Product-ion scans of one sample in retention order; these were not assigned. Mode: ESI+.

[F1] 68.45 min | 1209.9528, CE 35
[418.4132 = 29.1, 651.0365 = 8.5, 752.1337 = 52.5, 941.6344 = 47.0, 957.4825 = 14.6, 1036.7427 = 29.5, 1095.7946 = 100.0, 1110.2318 = 18.3, 1123.4180 = 25.3, 1124.6512 = 17.5, 1145.3220 = 14.3, 1190.8206 = 52.6, 1191.8325 = 42.0, 1195.3347 = 89.6]

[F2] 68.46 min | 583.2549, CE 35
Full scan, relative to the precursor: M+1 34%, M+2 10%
[209.0836 = 2.8, 237.1859 = 2.8, 269.2515 = 6.2, 297.1322 = 100.0, 299.1866 = 10.3, 510.2877 = 2.2, 539.4563 = 4.7, 565.3119 = 18.4, 566.3567 = 4.6]

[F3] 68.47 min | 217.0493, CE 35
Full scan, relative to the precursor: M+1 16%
[117.0125 = 3.8, 161.1111 = 6.5, 173.0631 = 16.2, 184.9941 = 33.8, 188.9997 = 28.5, 199.1145 = 2.4, 201.9734 = 100.0]

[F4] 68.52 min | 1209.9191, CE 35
[685.7457 = 48.1, 960.6016 = 65.9, 1047.7253 = 100.0, 1059.3896 = 30.0, 1096.7671 = 63.8, 1157.7631 = 39.1, 1192.6638 = 41.2]

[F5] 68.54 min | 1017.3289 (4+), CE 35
[308.1062 = 11.2, 391.3996 = 12.7, 425.4043 = 13.3, 455.5597 = 8.9, 531.5113 = 8.8, 600.5416 = 9.2, 606.4930 = 11.7, 674.5424 = 12.8, 707.5441 = 13.2, 735.9309 = 16.2, 768.6506 = 8.7, 800.6469 = 11.5, 836.3536 = 10.0, 838.4584 = 16.3, 854.4213 = 32.0, 855.4685 = 38.1, 869.5973 = 22.7, 888.8199 = 11.3, 914.0056 = 23.6, 935.6360 = 9.3, 966.2185 = 31.7, 970.9258 = 34.3, 974.6814 = 10.7, 976.9247 = 16.9, 980.7571 = 10.9, 981.5094 = 20.8, 988.0892 = 15.3, 990.4810 = 39.1, 998.4124 = 100.0, 999.7065 = 45.5, 1120.6216 = 19.9, 1218.7384 = 11.8, 1261.4128 = 10.9, 1277.3525 = 11.6, 1383.5702 = 12.6, 1537.4983 = 21.0]

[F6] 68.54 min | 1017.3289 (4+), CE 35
[427.2083 = 20.8, 630.0447 = 23.8, 691.6532 = 38.3, 707.3726 = 20.6, 708.2659 = 28.3, 737.0138 = 33.6, 747.5114 = 21.5, 765.9914 = 21.2, 805.6587 = 24.1, 836.5652 = 56.7, 850.9818 = 60.9, 854.0374 = 32.5, 854.6399 = 24.9, 855.6449 = 22.0, 873.0215 = 47.3, 878.9972 = 97.7, 887.9854 = 38.8, 909.6327 = 30.1, 941.4752 = 35.4, 970.7097 = 46.4, 973.4679 = 41.9, 989.8170 = 66.7, 990.4399 = 26.8, 998.1299 = 47.5, 999.0315 = 21.0, 1063.5420 = 100.0, 1120.2566 = 57.3, 1154.8221 = 38.1, 1155.6062 = 89.0, 1183.3229 = 26.2, 1184.6011 = 23.6, 1201.4680 = 23.0, 1247.4646 = 30.9, 1268.5242 = 53.0, 1297.2854 = 29.7, 1410.3068 = 27.4]

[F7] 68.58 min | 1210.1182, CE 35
[347.4079 = 16.5, 643.4242 = 100.0, 792.8102 = 36.6, 812.1846 = 62.3, 865.7874 = 22.9, 982.8936 = 30.0, 1015.2114 = 47.1, 1036.6598 = 97.0, 1095.3682 = 43.1, 1103.4935 = 21.8, 1192.1149 = 32.3]

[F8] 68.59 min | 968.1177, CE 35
[410.2962 = 25.8, 487.1917 = 8.3, 525.6159 = 17.0, 566.5095 = 9.8, 589.2110 = 8.6, 599.5279 = 21.4, 618.2946 = 16.2, 641.5791 = 20.8, 644.6648 = 8.6, 655.9244 = 18.4, 673.5081 = 11.5, 728.1386 = 26.1, 749.2328 = 21.0, 750.8426 = 41.8, 752.0067 = 13.5, 761.1594 = 20.9, 771.3502 = 12.1, 773.9910 = 11.6, 787.3254 = 15.2, 802.3348 = 16.4, 808.5081 = 14.3, 847.6371 = 15.1, 872.7246 = 100.0, 877.1199 = 19.2, 880.5155 = 22.1, 899.5186 = 12.2, 902.8686 = 15.4, 903.5734 = 8.0, 907.7310 = 8.6, 909.6520 = 83.4, 931.4185 = 32.5, 932.1988 = 13.9, 946.3217 = 45.5, 947.8021 = 42.1, 949.5732 = 27.5, 950.4125 = 13.3]

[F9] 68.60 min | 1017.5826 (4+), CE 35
[595.4891 = 24.0, 598.8861 = 17.2, 604.1923 = 9.7, 765.8076 = 18.3, 786.1396 = 17.3, 794.1941 = 9.6, 815.9395 = 19.0, 850.8969 = 29.8, 854.4373 = 38.3, 870.4939 = 20.2, 878.6427 = 22.9, 908.2460 = 22.3, 957.9407 = 15.6, 966.8813 = 21.2, 970.7815 = 72.0, 971.5408 = 12.3, 972.4478 = 12.8, 981.0327 = 38.2, 985.5952 = 10.6, 998.1289 = 15.7, 999.1919 = 55.9, 999.8110 = 20.4, 1027.4706 = 10.2, 1054.5317 = 27.3, 1063.5778 = 35.8, 1077.3639 = 11.6, 1102.2288 = 26.1, 1120.1930 = 17.6, 1126.1740 = 13.7, 1137.8956 = 14.3, 1155.2976 = 100.0, 1156.1154 = 9.8, 1183.5400 = 24.3, 1218.9946 = 13.0, 1247.4033 = 41.9, 1269.1118 = 52.7]

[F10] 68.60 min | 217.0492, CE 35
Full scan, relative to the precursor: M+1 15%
[161.0683 = 7.6, 173.0445 = 16.2, 185.0822 = 30.9, 189.0506 = 22.1, 201.9880 = 100.0]

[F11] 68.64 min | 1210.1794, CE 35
[541.7468 = 59.4, 543.3531 = 13.1, 563.4028 = 6.3, 724.4753 = 27.0, 781.4315 = 36.0, 824.3878 = 36.4, 852.7831 = 32.9, 918.6733 = 10.9, 921.6986 = 17.6, 927.5752 = 11.4, 941.4050 = 25.0, 960.1384 = 10.0, 1006.8601 = 35.1, 1013.5688 = 42.2, 1034.5322 = 9.4, 1036.6141 = 12.9, 1037.5850 = 31.9, 1047.6208 = 9.4, 1049.1196 = 20.6, 1049.7371 = 63.2, 1055.7675 = 12.9, 1077.5577 = 18.5, 1129.2104 = 4.7, 1151.7434 = 9.4, 1165.6676 = 8.3, 1173.7335 = 39.6, 1180.8906 = 52.9, 1190.7936 = 20.4, 1191.6281 = 41.5, 1193.1061 = 100.0]

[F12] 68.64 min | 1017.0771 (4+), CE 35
[690.5630 = 9.0, 733.6549 = 8.9, 737.0820 = 33.5, 765.7121 = 13.0, 771.4001 = 8.9, 785.2155 = 14.1, 803.5216 = 10.5, 815.8864 = 22.3, 822.6450 = 9.5, 850.8571 = 19.1, 855.6086 = 19.7, 870.6244 = 9.5, 878.7714 = 99.9, 879.5535 = 10.1, 908.1849 = 11.6, 957.4042 = 30.3, 958.0292 = 16.9, 959.2701 = 9.2, 970.7762 = 95.4, 999.0999 = 16.4, 999.7531 = 25.9, 1027.7300 = 12.5, 1063.8516 = 100.0, 1120.5298 = 28.4, 1126.9689 = 18.2, 1155.0261 = 35.3, 1155.6917 = 35.1, 1183.7358 = 73.0, 1184.6860 = 9.1, 1198.2925 = 21.3, 1219.2000 = 25.8, 1247.6205 = 21.9, 1268.4020 = 39.7, 1297.5857 = 29.0, 1442.2472 = 12.4, 1515.3328 = 9.9]

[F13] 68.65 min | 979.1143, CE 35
[410.1876 = 17.4, 618.6285 = 23.1, 633.6550 = 38.1, 636.6443 = 16.9, 639.7101 = 23.4, 644.7516 = 22.4, 645.3725 = 22.4, 654.0266 = 60.1, 701.7627 = 50.0, 702.5953 = 18.2, 751.2065 = 25.4, 752.2188 = 100.0, 753.0256 = 28.9, 808.4437 = 51.4, 809.2026 = 18.8, 830.7451 = 41.3, 831.3902 = 17.5, 843.0161 = 24.5, 843.7753 = 25.6, 852.2384 = 20.4, 872.8163 = 16.7, 873.5939 = 19.9, 884.8754 = 22.3, 893.8882 = 73.2, 902.7581 = 22.7, 916.8236 = 19.8, 940.3605 = 17.1, 942.0369 = 25.7, 945.8357 = 39.4, 946.6065 = 20.0, 949.8289 = 18.9, 950.5522 = 38.7, 954.3846 = 21.5, 959.3320 = 68.0, 960.4390 = 59.2, 961.3547 = 22.4]

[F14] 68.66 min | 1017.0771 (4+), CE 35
[307.6160 = 13.3, 308.3616 = 21.4, 309.2319 = 21.6, 340.8925 = 14.5, 361.0038 = 10.6, 448.6520 = 8.2, 452.3066 = 8.8, 584.8986 = 12.2, 639.3339 = 10.6, 656.1099 = 12.5, 707.2305 = 21.6, 750.5621 = 12.7, 765.6772 = 11.3, 799.4723 = 11.1, 804.3324 = 10.7, 840.3838 = 8.2, 844.3623 = 18.3, 854.5221 = 61.9, 869.6350 = 14.4, 873.3954 = 18.8, 887.3479 = 9.8, 926.4797 = 17.6, 943.1300 = 10.0, 950.8823 = 18.3, 966.1235 = 10.0, 967.3390 = 7.3, 971.0991 = 21.9, 980.7625 = 34.1, 985.7686 = 13.1, 998.4968 = 100.0, 999.6599 = 17.7, 1054.3162 = 7.6, 1155.5818 = 10.8, 1163.8928 = 14.6, 1268.5884 = 12.1, 1373.8907 = 8.1]

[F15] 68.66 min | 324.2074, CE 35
[212.1097 = 3.7, 268.1549 = 100.0]

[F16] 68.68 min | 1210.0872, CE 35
[730.3547 = 42.4, 786.2459 = 72.6, 788.4374 = 13.7, 793.2926 = 22.9, 885.0768 = 28.2, 1047.1913 = 11.8, 1057.2229 = 19.6, 1078.3042 = 14.6, 1102.6782 = 28.7, 1114.8013 = 4.4, 1124.3669 = 7.4, 1137.1240 = 36.4, 1173.3176 = 28.4, 1175.0085 = 13.1, 1191.4384 = 100.0]

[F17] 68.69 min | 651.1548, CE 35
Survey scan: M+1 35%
[271.1759 = 100.0, 433.1049 = 5.2, 475.1826 = 2.5, 519.1699 = 56.7, 565.2178 = 4.8, 632.4758 = 2.7, 633.3725 = 2.5]

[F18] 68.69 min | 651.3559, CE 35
[271.0811 = 100.0, 403.1294 = 2.4, 433.1205 = 4.7, 475.2444 = 3.2, 519.1965 = 57.6, 565.1149 = 6.0, 632.9066 = 3.8]

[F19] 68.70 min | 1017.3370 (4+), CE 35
[305.2747 = 12.0, 455.3305 = 13.9, 573.2853 = 11.8, 618.3035 = 17.0, 669.4090 = 9.7, 672.4006 = 8.9, 705.6137 = 13.3, 707.7643 = 11.8, 836.5502 = 20.0, 854.2571 = 54.6, 855.4045 = 21.5, 864.6311 = 17.8, 868.5624 = 31.8, 869.3365 = 13.8, 879.6287 = 36.5, 882.7253 = 15.8, 892.0525 = 12.0, 914.2407 = 9.5, 921.0256 = 17.5, 943.1937 = 15.1, 973.3198 = 17.7, 978.8059 = 16.3, 980.4077 = 47.5, 981.8694 = 33.0, 984.4254 = 26.0, 995.2283 = 27.6, 998.6205 = 100.0, 999.7721 = 19.4, 1000.4501 = 11.8, 1120.2595 = 14.0, 1124.9658 = 13.8, 1247.1245 = 12.3, 1247.8374 = 13.2, 1256.6064 = 11.3, 1347.1783 = 11.4, 1390.7692 = 12.5]

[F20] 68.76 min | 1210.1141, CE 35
[433.2196 = 37.8, 494.2260 = 24.4, 541.3083 = 22.1, 557.4591 = 31.5, 587.6207 = 23.3, 666.4320 = 51.3, 686.6199 = 16.0, 812.5201 = 88.2, 843.4811 = 36.3, 885.4888 = 30.6, 1036.9551 = 26.9, 1053.2070 = 40.0, 1111.6945 = 8.7, 1134.8248 = 100.0, 1173.7479 = 48.3, 1194.8318 = 83.1]

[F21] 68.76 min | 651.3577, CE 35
[271.0816 = 100.0, 403.2703 = 2.6, 433.2261 = 5.3, 475.2253 = 3.5, 519.1558 = 56.4, 565.1174 = 4.2, 633.0840 = 3.4]

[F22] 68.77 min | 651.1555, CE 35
[271.0546 = 100.0, 403.0965 = 2.7, 433.1300 = 6.0, 475.2014 = 3.9, 519.1580 = 53.8, 565.1285 = 5.3, 632.5765 = 2.2, 633.4299 = 2.6]

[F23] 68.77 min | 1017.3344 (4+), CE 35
[333.2885 = 7.0, 690.7078 = 6.5, 714.8435 = 10.0, 765.7134 = 19.2, 806.5176 = 7.2, 821.9933 = 7.3, 837.2959 = 12.3, 841.6954 = 7.4, 854.8236 = 9.2, 878.7880 = 39.8, 879.6605 = 39.9, 883.1360 = 6.7, 899.2761 = 7.7, 913.9847 = 20.5, 943.7556 = 7.2, 970.7352 = 32.5, 972.2714 = 8.5, 999.4740 = 24.6, 1001.5947 = 10.1, 1063.7192 = 14.8, 1077.0330 = 9.7, 1104.5590 = 9.3, 1110.8883 = 16.0, 1120.2605 = 31.1, 1155.5714 = 100.0, 1156.2382 = 11.9, 1183.4601 = 7.1, 1189.9912 = 9.3, 1198.3552 = 11.3, 1212.2463 = 15.1, 1247.7369 = 8.3, 1268.8193 = 15.0, 1269.4683 = 11.2, 1288.7269 = 11.3, 1440.9083 = 10.4, 1701.0319 = 8.2]

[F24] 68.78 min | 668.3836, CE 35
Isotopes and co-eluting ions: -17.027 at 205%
[198.9018 = 13.9, 256.0542 = 15.3, 262.1554 = 9.4, 371.4026 = 12.2, 425.2621 = 24.1, 438.5218 = 12.1, 440.3141 = 12.6, 461.9913 = 28.1, 464.5605 = 16.8, 470.6574 = 9.2, 506.5469 = 11.5, 550.1919 = 19.9, 555.1710 = 9.1, 565.3084 = 10.8, 567.0020 = 14.3, 568.7811 = 9.4, 580.3605 = 13.1, 587.1644 = 12.4, 591.4474 = 29.8, 596.9905 = 14.2, 601.8623 = 22.8, 604.2645 = 20.6, 608.4412 = 13.1, 611.2002 = 11.9, 622.0425 = 23.0, 624.7358 = 16.4, 625.4998 = 13.5, 626.9977 = 9.7, 632.5018 = 23.1, 633.3893 = 18.3, 636.4460 = 22.5, 639.3697 = 11.4, 649.2419 = 13.2, 650.4592 = 100.0, 651.2925 = 35.0, 658.7601 = 19.6]

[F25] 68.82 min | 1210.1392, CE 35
[469.1397 = 17.0, 589.0509 = 12.2, 596.3497 = 6.4, 636.6072 = 17.0, 654.4236 = 24.9, 751.6115 = 14.1, 755.7266 = 19.4, 842.7683 = 14.7, 850.8850 = 13.2, 866.4222 = 11.7, 882.2421 = 8.4, 885.8131 = 20.0, 889.7114 = 8.7, 1034.2637 = 6.5, 1037.4100 = 95.1, 1045.4905 = 14.1, 1047.4584 = 30.7, 1062.3862 = 42.2, 1126.7974 = 52.7, 1156.9338 = 24.5, 1191.7031 = 100.0]

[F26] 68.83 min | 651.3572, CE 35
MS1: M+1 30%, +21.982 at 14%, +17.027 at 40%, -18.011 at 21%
[271.0985 = 100.0, 433.2081 = 7.1, 475.2576 = 3.3, 519.1468 = 62.8, 565.1480 = 4.7, 632.5021 = 2.4, 633.2678 = 3.5]

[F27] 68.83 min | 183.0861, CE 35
[68.9274 = 3.6, 99.0075 = 2.4, 110.9768 = 3.4, 128.9437 = 11.7, 141.9178 = 12.3, 146.9519 = 60.3, 164.9516 = 100.0]

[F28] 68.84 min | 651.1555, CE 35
[271.1523 = 100.0, 433.0798 = 6.1, 475.1337 = 4.0, 519.1568 = 62.4, 565.1053 = 6.5]

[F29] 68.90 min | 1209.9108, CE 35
[544.3575 = 4.6, 557.3739 = 19.5, 719.5186 = 61.1, 825.5103 = 32.4, 886.2002 = 9.0, 931.4241 = 18.5, 939.5480 = 8.4, 1046.5962 = 41.1, 1051.6853 = 24.7, 1067.4153 = 24.0, 1101.3137 = 45.8, 1105.2286 = 9.6, 1125.6139 = 27.1, 1191.6372 = 100.0, 1194.1278 = 87.0]

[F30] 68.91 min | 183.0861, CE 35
[68.9831 = 3.6, 99.0854 = 2.6, 111.0318 = 2.7, 128.9935 = 11.9, 141.8217 = 12.5, 146.9669 = 59.8, 165.0084 = 100.0]

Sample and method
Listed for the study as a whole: Petroselinum crispum, blank sample
MS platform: LTQ-FT (Thermo Fisher Scientific)
This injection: treatment: cultivation shelf grown; cultivar: Paramount; tissue: shoot; organism: Petroselinum crispum
Data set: LC-MS analysis of parsley
